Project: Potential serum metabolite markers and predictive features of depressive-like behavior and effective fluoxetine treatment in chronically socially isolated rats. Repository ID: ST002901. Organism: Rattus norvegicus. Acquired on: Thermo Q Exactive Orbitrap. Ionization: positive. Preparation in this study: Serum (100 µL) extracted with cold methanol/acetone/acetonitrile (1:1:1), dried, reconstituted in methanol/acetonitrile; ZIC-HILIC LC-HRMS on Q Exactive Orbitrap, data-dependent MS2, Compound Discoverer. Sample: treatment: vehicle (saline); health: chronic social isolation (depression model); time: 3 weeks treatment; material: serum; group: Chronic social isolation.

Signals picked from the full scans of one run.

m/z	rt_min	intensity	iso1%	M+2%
102.128	3.71	1.6e5	-	-
120.055	3.71	1.0e5	-	-
214.252	3.76	1.1e6	-	-
144.065	3.76	4.3e5	-	-
240.268	3.82	1.1e6	-	-
64.569	3.82	1.0e6	-	-
77.037	3.82	3.6e5	-	-
126.055	3.82	2.2e5	-	-
277.030	3.82	1.9e5	-	-
83.051	3.82	9.8e4	-	-
221.150	3.87	1.0e6	-	-
244.263	3.87	8.7e5	-	-
256.091	3.87	8.5e5	-	-
221.198	3.87	6.6e5	-	-
60.045	3.87	5.9e5	-	-
149.071	3.87	3.8e5	-	-
191.063	3.87	3.2e5	-	-
269.095	3.87	2.5e5	-	-
79.041	3.87	8.5e4	-	-
147.091	3.93	1.1e6	-	-
77.038	3.93	8.4e5	-	-
224.103	3.93	6.7e5	-	-
120.080	3.93	6.6e5	-	-
220.102	3.93	6.6e5	-	-
257.112	3.93	6.3e5	-	-
105.069	3.93	5.1e5	-	-
121.088	3.93	2.5e5	-	-
91.053	3.93	1.8e5	-	-
91.950	3.93	1.5e5	-	-
144.979	3.93	1.4e5	-	-
63.022	3.93	1.0e5	-	-
130.159	3.98	1.5e6	-	-
115.050	3.98	1.5e6	-	-
90.055	3.98	7.9e5	-	-
112.050	3.98	6.3e5	-	-
118.065	4.04	3.2e5	-	-
181.053	4.04	2.5e5	-	-
356.351	4.09	1.7e6	20	-
165.046	4.09	1.6e6	-	-
128.062	4.09	1.5e6	-	-
237.105	4.09	1.4e6	-	-
151.031	4.09	1.2e6	-	-
115.053	4.09	1.0e6	-	-
60.023	4.09	9.4e5	-	-
129.069	4.09	9.1e5	-	-
84.057	4.09	7.7e5	-	-
428.372	4.09	7.7e5	-	-
153.069	4.09	7.7e5	-	-
141.010	4.09	7.5e5	-	-
140.026	4.09	6.6e5	-	-
168.080	4.09	5.9e5	-	-
116.061	4.09	5.6e5	-	-
154.077	4.09	5.1e5	-	-
444.403	4.09	3.8e5	-	-
64.016	4.09	3.7e5	-	-
143.085	4.09	3.7e5	-	-
98.060	4.09	3.4e5	-	-
144.093	4.09	3.1e5	-	-
138.994	4.09	2.8e5	-	-
142.023	4.09	2.5e5	-	-
143.007	4.09	2.3e5	-	-
172.088	4.09	2.2e5	-	-
137.014	4.09	1.8e5	-	-
102.091	4.09	1.3e5	-	-
182.036	4.09	1.3e5	-	-
89.038	4.09	1.1e5	-	-
418.388	4.14	9.1e5	27	-
342.335	4.14	3.7e5	-	-
370.366	4.14	2.3e5	-	-
101.071	4.14	1.8e5	-	-
83.052	4.14	1.1e5	-	-
118.122	4.14	9.8e4	-	-
402.357	4.20	1.6e6	26	-
402.130	4.25	6.1e5	18	35
267.116	4.25	5.6e5	14	-
146.060	4.25	1.0e5	-	-
212.237	4.25	4.1e4	-	-
286.310	4.31	1.0e6	-	-
517.330	4.31	9.2e5	31	-
500.303	4.31	9.0e5	32	-
464.282	4.31	6.6e5	23	-
298.125	4.31	6.6e5	-	-
83.058	4.31	5.7e5	-	-
205.133	4.31	3.0e5	-	-
482.292	4.31	2.4e5	36	-
154.068	4.31	2.1e5	-	-
374.326	4.31	1.8e5	-	-
522.285	4.31	1.4e5	33	-
531.309	4.31	1.4e5	-	-
490.192	4.31	1.1e5	-	-
232.154	4.31	1.0e5	-	-
139.123	4.31	3.7e4	-	-
876.556	4.31	2.6e4	-	-
505.192	4.36	2.7e5	23	-
191.063	4.36	2.2e5	-	-
235.089	4.36	1.8e5	-	-
120.081	4.36	1.2e5	-	-
63.274	4.36	1.1e5	-	-
180.047	4.36	9.2e4	-	-
197.074	4.36	8.6e4	-	-
288.288	4.36	7.2e4	-	-
242.012	4.36	5.6e4	-	-
305.086	4.36	4.6e4	-	-
150.058	4.36	2.5e4	-	-
137.046	4.42	1.3e5	-	-
214.216	4.42	1.1e5	-	-
132.081	4.42	1.0e5	-	-
79.574	4.42	9.3e4	-	-
251.077	4.42	7.9e4	-	-
300.289	4.42	5.9e4	-	-
253.048	4.42	5.9e4	-	-
229.118	4.42	4.4e4	-	-
233.112	4.42	4.0e4	-	-
164.039	4.42	3.0e4	-	-
188.201	4.47	9.3e5	-	-
132.044	4.47	2.5e5	-	-
68.567	4.47	2.3e5	-	-
256.262	4.47	2.2e5	-	-
253.114	4.47	2.2e5	-	-
462.414	4.47	9.2e4	-	-
236.022	4.47	8.6e4	-	-
74.059	4.47	8.6e4	-	-
247.038	4.47	7.7e4	-	-
74.060	4.47	7.5e4	-	-
161.107	4.47	6.3e4	-	-
61.041	4.47	5.9e4	-	-
382.104	4.47	3.0e4	-	-
83.010	4.47	2.1e4	-	-
217.096	4.47	1.8e4	-	-
400.115	4.53	1.2e6	19	30
178.133	4.53	4.9e5	-	-
244.227	4.53	4.2e5	-	-
244.263	4.53	2.1e5	-	-
186.221	4.53	1.3e5	-	-
260.258	4.53	9.6e4	-	-
265.128	4.53	8.2e4	-	-
272.123	4.53	5.1e4	-	-
183.174	4.53	2.8e4	-	-
220.082	4.53	2.8e4	-	-
334.294	4.58	1.1e6	19	-
329.109	4.58	4.8e5	11	-
434.383	4.58	2.6e5	22	-
279.115	4.58	2.4e5	13	-
402.320	4.58	1.7e5	-	-
449.246	4.58	1.7e5	-	-
83.056	4.58	1.4e5	-	-
196.169	4.58	6.8e4	-	-
202.143	4.58	6.1e4	-	-
600.372	4.58	5.6e4	-	-
117.057	4.58	3.2e4	-	-
124.058	4.58	2.2e4	-	-
151.086	4.64	5.0e5	8	-
239.120	4.64	4.2e5	12	-
268.103	4.64	3.5e5	-	-
138.127	4.64	2.4e5	-	-
312.129	4.64	2.0e5	-	-
515.314	4.64	1.3e5	28	-
227.138	4.64	1.3e5	-	-
462.266	4.64	7.2e4	-	-
267.133	4.64	6.8e4	-	-
418.316	4.64	6.2e4	-	-
228.232	4.64	6.0e4	-	-
157.076	4.64	5.1e4	-	-
440.372	4.64	4.3e4	-	-
691.113	4.64	3.8e4	-	-
214.016	4.64	3.3e4	-	-
175.086	4.69	9.0e5	8	-
248.069	4.69	6.1e5	8	-
708.140	4.69	3.0e5	28	-
369.383	4.69	2.9e5	-	-
118.065	4.69	2.8e5	-	-
478.105	4.69	2.7e5	16	-
150.127	4.69	2.3e5	-	-
231.043	4.69	1.9e5	-	-
402.130	4.69	1.9e5	-	-
498.287	4.69	1.7e5	30	-
106.065	4.69	1.4e5	-	-
151.123	4.69	1.4e5	-	-
461.078	4.69	1.2e5	-	-
237.115	4.69	1.1e5	-	-
180.088	4.69	9.5e4	-	-
221.128	4.69	8.1e4	-	-
480.277	4.69	7.6e4	-	-
135.057	4.69	6.1e4	-	-
133.052	4.69	5.1e4	-	-
156.042	4.69	4.7e4	-	-
83.043	4.69	4.3e4	-	-
344.315	4.69	4.3e4	-	-
253.024	4.69	4.1e4	-	-
370.331	4.69	3.5e4	-	-
713.095	4.69	3.4e4	-	-
183.068	4.69	2.2e4	-	-
406.352	4.75	9.9e5	23	-
374.289	4.75	5.9e5	22	-
136.039	4.75	2.5e5	-	-
154.050	4.75	1.4e5	-	-
83.068	4.75	1.2e5	-	-
234.006	4.75	9.9e4	-	-
131.045	4.75	7.5e4	-	-
416.372	4.75	5.1e4	-	-
